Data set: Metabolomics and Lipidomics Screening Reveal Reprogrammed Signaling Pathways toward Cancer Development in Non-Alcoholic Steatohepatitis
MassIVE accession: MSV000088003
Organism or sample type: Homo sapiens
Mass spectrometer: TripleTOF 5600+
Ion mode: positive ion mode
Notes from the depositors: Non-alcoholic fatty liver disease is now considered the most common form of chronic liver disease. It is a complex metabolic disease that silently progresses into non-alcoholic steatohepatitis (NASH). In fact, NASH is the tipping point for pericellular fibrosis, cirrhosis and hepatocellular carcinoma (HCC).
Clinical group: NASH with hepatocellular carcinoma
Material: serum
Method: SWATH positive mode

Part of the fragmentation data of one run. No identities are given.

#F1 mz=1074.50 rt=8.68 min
1051.483 999
1053.357 579
1050.468 574
1052.486 436
1054.353 261
1053.495 234
1072.467 195
1054.605 162
1058.425 137
1059.397 135
1068.614 129
1055.358 108
1069.623 104
1071.291 104
1055.635 90
1070.604 77
1070.106 73
1066.595 70

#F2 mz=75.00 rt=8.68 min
59.051 999
69.044 201
61.037 147
53.003 94
65.037 64
56.049 44
53.039 40
58.028 31
55.055 29
67.057 28
72.085 25
70.063 25
68.051 24
59.893 24
50.017 21

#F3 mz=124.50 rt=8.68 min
118.084 999
58.064 554
59.048 344
73.064 240
59.071 193
70.064 192
121.029 150
85.061 140
65.038 138
91.052 123
77.036 122
81.069 116
72.080 110
115.064 107
79.055 106
93.054 103
119.086 90
116.069 83

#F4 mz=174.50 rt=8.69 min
162.111 999
130.031 834
88.021 699
149.022 689
135.041 522
84.959 392
163.037 388
79.053 358
135.104 352
133.063 343
134.059 311
103.043 308
155.106 305
67.053 304
73.064 303
163.121 290
160.084 282
157.086 270

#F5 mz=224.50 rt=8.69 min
149.023 999
205.160 666
120.080 323
129.071 291
209.155 284
177.055 262
219.175 256
165.057 236
159.065 227
220.181 211
153.090 180
214.092 177
93.071 170
141.000 169
166.085 165
121.065 160
203.148 158
91.055 145

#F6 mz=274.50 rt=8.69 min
149.024 999
150.027 137
205.080 108
149.098 88
121.066 88
121.030 50
57.070 29
239.157 26
270.282 23
201.046 22
203.102 21
136.079 20

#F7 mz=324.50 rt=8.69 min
120.081 999
133.086 584
318.199 584
89.060 493
313.159 336
177.114 289
318.701 235
221.141 137
121.084 94
301.140 94
314.156 90
134.088 84
315.147 83
155.101 78
166.087 72
199.127 71
296.184 69
73.028 68

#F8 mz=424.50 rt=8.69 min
399.260 999
415.254 903
421.247 580
133.086 478
413.252 446
207.033 420
410.186 368
407.181 368
420.222 337
281.048 312
416.264 306
411.210 296
409.176 295
89.060 291
147.067 288
221.086 279
365.176 278
412.186 277

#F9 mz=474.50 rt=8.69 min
457.265 999
133.086 901
341.016 789
445.122 756
429.092 502
89.059 455
177.111 448
435.251 406
459.284 375
453.223 356
465.776 353
430.094 351
457.767 342
461.198 300
446.119 291
221.083 258
452.777 249
342.018 249

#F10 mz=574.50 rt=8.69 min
564.360 999
565.229 580
177.088 478
565.726 471
547.334 394
572.364 331
569.315 323
120.081 309
560.326 286
565.358 259
572.869 179
563.359 177
566.234 172
566.362 169
324.157 166
133.086 165
562.352 163
562.270 152

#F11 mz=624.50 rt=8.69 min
608.387 999
591.359 426
609.391 420
613.345 311
133.086 178
610.391 158
604.363 154
610.188 150
592.364 148
177.112 137
587.329 105
614.351 105
89.059 76
605.350 75
611.181 72
355.070 70
612.184 69
622.367 61

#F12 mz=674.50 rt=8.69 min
652.409 999
653.415 529
635.385 514
657.367 492
669.309 269
654.414 208
636.389 197
133.085 190
658.370 174
655.281 169
177.110 137
655.783 134
489.230 124
670.313 91
666.275 77
89.058 76
289.149 72
175.103 66

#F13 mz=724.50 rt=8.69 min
713.336 999
719.407 598
714.340 358
720.412 233
715.338 205
133.085 103
721.410 90
177.111 58
716.341 55
89.058 45
710.440 44
710.778 38
155.070 37
645.333 35
714.433 34
675.395 32
703.410 29
305.162 27

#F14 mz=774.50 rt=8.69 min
757.361 999
758.364 368
759.363 179
760.364 60
761.462 25
761.806 21

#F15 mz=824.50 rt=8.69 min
801.387 999
804.486 552
803.826 528
808.488 505
804.161 497
802.387 450
803.495 434
794.493 362
812.482 357
814.484 333
809.490 321
803.401 289
811.479 286
806.491 282
816.487 276
805.474 274
817.483 273
821.507 269

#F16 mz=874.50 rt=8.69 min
864.409 999
865.411 547
850.522 464
872.540 374
863.496 366
872.879 312
856.505 234
850.030 228
869.528 216
841.518 216
854.502 209
841.188 209
857.516 203
862.506 193
858.526 187
855.517 183
840.850 182
851.030 170

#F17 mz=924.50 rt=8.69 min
904.472 999
905.474 789
902.367 559
915.552 485
920.464 436
907.448 420
921.448 391
915.231 390
919.563 361
909.555 315
914.892 298
910.227 285
910.555 250
914.547 248
908.465 247
911.542 220
916.539 215
903.375 208

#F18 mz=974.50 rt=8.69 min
951.477 999
952.483 560
952.255 447
953.478 368
957.551 366
964.479 312
952.584 307
952.923 296
951.920 254
951.570 238
965.439 217
958.560 217
954.564 208
959.568 205
951.240 199
961.581 197
972.574 190
969.582 190

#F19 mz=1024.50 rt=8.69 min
1015.404 999
1016.408 550
1017.408 191
1018.405 98
839.322 74
1021.418 56
1003.256 51
1013.569 51
1010.545 50
1003.507 48
1018.593 46
692.264 43
1008.573 41
1017.608 40
1001.598 39
1003.979 38
1014.578 38
1019.273 37

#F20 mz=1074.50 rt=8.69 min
1051.474 999
1053.359 524
1052.479 519
1050.475 513
1053.525 243
1072.460 200
1054.366 165
1055.633 151
1054.636 137
1069.607 135
1067.568 132
1056.629 131
1070.613 109
1054.327 94
1068.614 89
1069.110 88
1058.404 86
1059.418 79

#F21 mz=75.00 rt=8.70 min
59.049 999
69.044 219
61.031 158
53.001 101
55.052 87
53.037 78
70.063 67
60.078 66
60.043 61
51.023 57
63.995 51
72.079 49
60.058 41
67.989 26
65.036 26
61.073 25

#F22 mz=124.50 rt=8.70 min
118.086 999
58.065 614
59.049 280
59.072 224
73.065 224
121.029 185
65.038 176
77.038 124
79.053 121
122.095 108
91.053 103
108.078 102
119.083 102
72.079 97
70.066 96
78.033 92
120.082 86
55.053 82

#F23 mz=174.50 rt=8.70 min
162.111 999
88.020 444
149.024 437
135.045 396
130.032 314
135.100 293
115.054 280
84.959 252
121.095 250
105.068 248
163.123 245
163.041 223
170.097 215
59.047 209
155.104 206
73.064 205
151.106 204
117.064 198

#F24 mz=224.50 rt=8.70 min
205.160 999
149.025 934
120.081 724
165.058 379
220.184 369
159.066 338
93.071 282
161.071 242
91.055 238
177.055 229
217.110 220
219.177 204
203.141 191
209.155 183
129.070 178
118.069 175
128.061 174
177.131 172

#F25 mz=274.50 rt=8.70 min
149.023 999
205.080 104
150.027 102
121.063 98
149.098 65
260.188 53
121.029 38
258.114 29
136.079 28
270.278 27
57.070 24
239.146 23
85.027 22
261.190 20
219.123 20
221.112 20

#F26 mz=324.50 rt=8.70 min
120.080 999
89.060 664
133.086 500
318.199 425
313.153 258
177.111 245
221.137 132
318.700 131
166.086 100
121.082 99
187.096 95
317.125 90
73.029 87
87.045 84
199.127 75
296.181 75
188.068 73
301.141 72

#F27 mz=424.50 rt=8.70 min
399.259 999
421.240 665
89.060 628
415.251 617
133.086 569
411.150 539
409.199 511
414.263 460
403.155 452
221.088 430
295.100 423
341.015 403
131.074 403
207.031 396
406.221 395
400.260 379
413.233 344
177.112 328

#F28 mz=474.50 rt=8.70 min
445.123 999
133.086 886
457.268 875
341.018 750
429.087 649
453.213 519
89.060 442
459.281 437
177.113 390
147.066 379
465.778 364
221.083 363
446.124 319
447.113 295
342.015 290
457.769 286
369.122 286
464.250 260

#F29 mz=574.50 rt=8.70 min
564.354 999
565.228 743
177.086 734
572.360 494
120.080 442
565.722 431
572.863 332
547.330 319
133.084 292
565.367 289
567.228 283
560.325 281
566.238 281
569.315 236
561.334 214
562.344 188
563.359 188
473.164 186

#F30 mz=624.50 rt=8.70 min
608.384 999
591.357 438
609.389 379
613.337 349
604.352 181
592.359 164
133.085 163
610.182 143
606.337 121
610.385 121
177.111 120
614.346 115
587.323 96
355.070 91
89.059 83
611.181 78
615.257 70
605.358 65

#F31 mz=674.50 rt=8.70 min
652.409 999
653.414 560
635.384 532
657.365 498
669.311 270
133.085 204
658.369 201
654.418 186
636.390 176
655.284 168
177.111 131
655.781 115
670.313 105
489.230 103
666.271 83
89.058 78
175.102 72
659.378 68

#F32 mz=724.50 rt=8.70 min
713.334 999
719.407 472
714.338 340
720.413 190
715.332 181
721.412 86
716.330 62
133.085 62
714.433 49
177.111 49
710.444 43
722.414 42
715.110 31
155.068 28
701.404 28
710.782 27
702.409 27
717.340 25

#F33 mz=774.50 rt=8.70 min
757.365 999
758.370 385
759.368 197
760.366 59
761.808 24
751.452 24
761.469 23
766.476 22
761.396 21
752.458 21
763.442 21
767.141 21

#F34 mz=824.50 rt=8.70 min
801.389 999
804.485 863
804.156 672
803.829 536
821.500 447
794.494 429
802.388 419
808.498 402
795.004 395
808.823 355
809.495 352
816.480 331
803.488 323
811.490 316
807.483 306
799.496 298
812.483 287
813.493 268

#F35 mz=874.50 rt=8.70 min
864.415 999
865.418 459
872.876 423
850.531 413
872.534 387
841.189 312
862.513 310
863.521 300
850.036 285
858.517 252
869.498 224
861.511 216
841.529 193
851.033 190
866.419 189
851.522 183
849.518 181
853.514 178

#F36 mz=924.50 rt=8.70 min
904.468 999
905.468 658
915.227 513
921.449 453
907.447 449
902.372 441
915.558 423
914.891 360
909.893 308
920.469 306
914.554 239
909.557 227
910.230 224
913.544 222
903.371 215
919.558 204
906.479 198
901.378 195

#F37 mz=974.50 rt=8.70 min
951.479 999
964.450 526
952.486 471
952.248 447
965.458 359
971.374 315
951.919 300
957.552 284
960.585 214
961.581 198
952.921 187
952.587 183
959.568 172
953.490 171
956.579 170
954.563 166
958.567 162
972.551 149

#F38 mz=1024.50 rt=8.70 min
1015.401 999
1016.398 609
1017.409 246
1018.599 81
839.322 68
1021.409 64
1022.547 63
1003.246 62
1013.560 61
692.254 54
1003.494 53
1007.570 53
1018.404 53
1022.999 48
1006.597 46
926.344 45
822.301 44
1002.405 42

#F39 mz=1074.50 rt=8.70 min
1051.477 999
1050.481 538
1053.356 518
1052.474 407
1054.355 360
1053.513 265
1072.464 237
1055.362 225
1059.389 210
1070.597 197
1054.589 183
1053.020 138
1055.642 136
1068.615 135
1053.256 127
1061.639 122
1071.571 107
1069.609 101

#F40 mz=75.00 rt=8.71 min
59.050 999
69.044 166
60.052 141
53.002 131
58.069 126
61.041 95
53.038 78
70.065 57
51.020 49
73.065 42
65.038 39
73.000 33
56.050 33
62.039 30
60.083 26
55.054 25
68.054 24
58.029 23

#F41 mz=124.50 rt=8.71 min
118.087 999
58.065 490
59.050 321
73.065 315
59.073 202
65.039 165
55.056 143
121.029 138
91.054 135
72.082 121
107.067 91
70.066 91
77.037 80
108.082 77
122.097 75
81.070 72
116.072 70
71.052 70

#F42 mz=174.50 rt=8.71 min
162.111 999
149.024 653
88.021 470
130.033 434
163.042 377
135.047 338
157.092 322
73.065 251
162.057 240
155.108 233
135.102 212
170.096 211
77.039 207
163.118 201
93.069 200
139.113 195
153.092 185
151.118 183

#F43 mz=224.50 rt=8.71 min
205.159 999
149.025 836
120.083 592
220.183 375
159.067 294
192.104 246
130.033 236
166.084 203
217.108 203
165.056 195
93.070 194
91.054 189
121.067 186
219.176 174
206.160 170
129.070 170
111.119 164
195.116 160

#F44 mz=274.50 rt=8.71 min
149.023 999
260.186 196
205.078 142
150.026 106
121.065 92
149.096 87
85.027 51
261.189 37
121.028 33
258.109 30
133.093 29
239.150 28
161.095 25
257.181 25
255.126 25
270.142 23
201.115 22
270.275 21

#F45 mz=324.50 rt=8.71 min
120.080 999
133.086 686
318.199 679
89.059 629
177.112 481
313.156 370
318.699 281
121.083 152
221.142 146
166.087 134
315.143 124
301.137 107
73.027 103
296.183 102
283.175 98
314.164 93
155.098 91
261.147 81

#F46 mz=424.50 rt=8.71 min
399.258 999
133.086 845
415.248 778
413.253 638
421.253 579
409.182 516
414.258 498
295.106 494
207.032 444
341.020 393
89.061 351
400.266 297
177.116 290
147.067 284
393.186 284
419.228 282
411.215 269
299.136 240

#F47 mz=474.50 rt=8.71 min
341.019 999
445.122 934
133.085 915
457.268 877
89.060 734
429.093 616
457.769 565
177.113 562
459.277 534
446.122 458
221.085 404
465.785 402
453.223 361
461.299 356
466.286 318
342.017 299
435.253 298
343.016 280

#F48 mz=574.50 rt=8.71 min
564.359 999
565.228 932
177.088 923
120.082 596
572.361 582
565.727 580
560.326 539
569.316 501
547.333 470
565.362 442
572.867 422
562.323 406
553.250 369
566.238 347
133.086 343
543.301 320
567.028 315
324.157 292

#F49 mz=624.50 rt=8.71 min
608.385 999
591.360 446
609.389 383
613.338 342
604.352 181
606.331 181
133.085 175
610.185 154
177.111 141
592.363 135
606.826 127
614.349 121
355.071 103
610.386 101
611.185 96
587.327 96
615.252 93
617.328 80

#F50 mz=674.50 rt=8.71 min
652.411 999
653.416 569
657.368 549
635.386 518
669.314 284
654.416 191
658.373 191
133.085 188
636.390 182
655.284 151
177.112 128
489.234 114
655.784 114
670.315 114
659.378 93
666.271 89
671.314 81
89.060 79

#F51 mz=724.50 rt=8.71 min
713.334 999
719.405 395
714.340 307
715.335 168
720.413 160
717.360 85
721.413 75
716.338 61
133.084 55
177.110 39
710.447 34
718.421 33
714.438 33
701.405 30
722.418 30
645.334 29
715.109 26
710.774 25

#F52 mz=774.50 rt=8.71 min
757.364 999
758.369 373
759.367 194
760.366 53
761.468 26
767.144 25
766.470 23
752.463 22
767.472 22
751.448 21
766.808 21

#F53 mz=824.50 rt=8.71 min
801.388 999
804.159 648
804.492 618
802.400 573
808.482 460
803.402 453
803.831 440
813.483 374
806.482 350
809.488 333
798.826 321
821.491 300
794.490 292
811.154 284
805.461 280
821.838 267
795.006 266
801.480 264

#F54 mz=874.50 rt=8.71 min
864.416 999
865.419 658
872.534 647
850.528 641
841.522 546
872.875 539
862.512 450
850.032 442
841.192 381
840.850 352
851.032 307
869.510 289
863.517 276
851.530 272
849.521 271
864.026 269
843.524 260
853.504 247

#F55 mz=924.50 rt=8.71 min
904.475 999
905.509 883
907.464 662
915.563 658
915.237 622
914.900 388
902.368 387
909.563 381
909.900 375
919.554 350
921.451 344
906.511 337
915.897 313
910.235 311
911.535 281
910.551 281
903.367 280
920.489 258

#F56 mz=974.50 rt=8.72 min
971.377 999
964.447 633
951.482 532
972.375 502
965.457 424
952.468 282
966.458 175
953.355 144
952.247 135
959.557 135
952.585 133
953.494 130
951.910 124
958.547 123
957.550 111
960.582 102
954.357 102
962.534 100

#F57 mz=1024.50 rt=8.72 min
1015.401 999
1016.401 555
1017.405 223
1009.319 130
1018.386 122
1002.415 84
1003.482 62
839.318 61
1010.591 61
1020.566 57
1018.597 54
1010.316 54
1003.967 51
692.248 50
989.620 49
1021.419 46
1003.235 46
926.347 46

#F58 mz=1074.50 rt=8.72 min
1051.481 999
1050.472 586
1053.359 388
1052.461 257
1054.341 242
1054.624 211
1053.265 181
1055.360 156
1055.619 153
1071.623 148
1072.454 140
1070.615 131
1055.518 131
1052.510 129
1053.468 125
1053.012 111
1062.639 106
1058.625 102

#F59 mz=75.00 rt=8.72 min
59.050 999
69.043 278
61.038 175
60.046 161
53.001 90
65.039 76
58.871 70
70.064 69
72.082 60
60.079 55
51.024 46
53.038 30
73.063 30
56.048 27
52.031 25
72.046 25
55.052 22
70.048 20

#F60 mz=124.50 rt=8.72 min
118.088 999
58.066 551
59.050 301
59.073 191
73.065 179
70.067 128
121.032 125
65.039 119
91.055 119
72.082 113
93.061 104
77.040 92
117.073 92
114.090 82
67.055 81
119.088 79
109.009 77
55.054 73

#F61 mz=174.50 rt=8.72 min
162.113 999
149.022 772
135.043 577
130.032 533
163.037 330
59.050 323
88.021 311
157.084 290
163.113 289
155.105 281
73.065 259
77.039 255
133.066 254
103.046 252
172.121 248
135.099 231
145.069 226
141.069 223

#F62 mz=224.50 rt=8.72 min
205.157 999
149.022 648
120.079 642
130.031 540
220.181 477
217.104 467
214.095 272
159.067 247
177.055 241
166.086 200
121.070 193
91.053 192
222.116 180
145.096 177
177.126 176
219.173 170
206.166 170
192.101 167

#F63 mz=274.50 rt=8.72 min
149.022 999
260.184 253
121.063 102
205.083 96
85.027 91
150.026 89
149.095 71
261.190 55
201.112 55
121.028 49
253.124 29
151.029 29
161.097 27
255.115 26
270.279 23
201.046 21

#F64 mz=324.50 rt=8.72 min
120.081 999
89.061 765
133.087 646
318.199 610
313.157 245
177.112 204
318.701 185
317.119 148
221.141 144
121.085 135
73.029 131
103.048 121
102.070 112
87.046 110
301.146 103
155.103 87
315.150 78
151.095 74

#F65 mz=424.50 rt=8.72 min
399.259 999
133.087 730
421.245 706
413.246 601
415.256 509
412.748 432
89.059 428
405.166 419
395.226 356
177.114 338
409.191 328
221.085 322
407.161 310
401.148 301
279.165 298
416.260 297
207.035 293
341.026 285

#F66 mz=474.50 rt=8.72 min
133.085 999
457.263 934
429.085 816
341.015 805
445.118 714
89.060 629
465.776 617
459.277 539
457.765 528
453.206 482
446.119 466
471.739 439
177.112 434
447.111 406
451.193 406
435.252 374
120.080 345
195.120 341

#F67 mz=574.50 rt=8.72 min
564.361 999
177.089 614
565.231 491
572.364 467
547.336 426
120.081 377
560.330 337
565.729 322
565.362 285
572.868 282
543.311 230
570.359 220
562.353 215
133.087 215
567.367 213
567.028 210
569.328 204
567.274 197

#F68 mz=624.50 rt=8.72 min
608.387 999
609.393 383
591.364 370
613.345 311
606.334 183
610.191 150
133.087 136
177.114 135
604.364 128
606.834 119
355.073 114
592.366 111
614.353 105
617.323 102
612.177 91
610.388 89
611.191 88
587.328 86

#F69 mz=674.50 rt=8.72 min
652.416 999
653.421 532
635.389 494
657.373 488
669.314 246
654.423 215
636.393 208
133.088 182
658.376 174
655.287 143
177.114 125
655.788 113
489.236 93
89.061 84
659.370 82
670.322 80
655.416 65
666.274 61

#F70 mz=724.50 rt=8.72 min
713.338 999
717.369 580
719.406 448
714.342 308
718.371 217
720.411 192
715.342 180
701.394 103
721.422 70
133.086 59
714.436 56
710.444 55
702.403 55
716.333 53
177.113 40
715.111 39
703.411 36
714.693 30

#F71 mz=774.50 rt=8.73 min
757.362 999
758.368 379
759.366 188
760.366 62
752.460 29
761.810 25
761.469 24
769.459 23
766.809 23
767.144 23
766.476 22
751.451 22
767.470 21
764.457 21

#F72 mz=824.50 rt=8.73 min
801.390 999
824.488 961
804.163 574
808.495 511
803.829 474
802.393 402
811.363 393
803.487 350
804.484 333
794.500 331
808.830 303
813.491 296
807.482 285
809.497 285
806.277 276
806.489 264
821.501 263
817.482 254

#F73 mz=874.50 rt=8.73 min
864.415 999
865.417 578
872.540 476
850.535 345
869.500 281
858.197 280
863.536 278
872.878 266
862.518 254
868.174 236
864.523 235
861.511 231
855.522 230
851.034 221
851.519 221
866.415 210
856.527 209
863.191 207

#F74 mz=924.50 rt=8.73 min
904.473 999
905.474 804
915.233 674
915.566 618
907.455 544
902.363 392
921.452 377
909.893 345
910.232 339
909.556 331
910.562 325
920.480 321
914.894 300
919.556 292
922.887 255
914.553 250
915.904 248
922.560 243
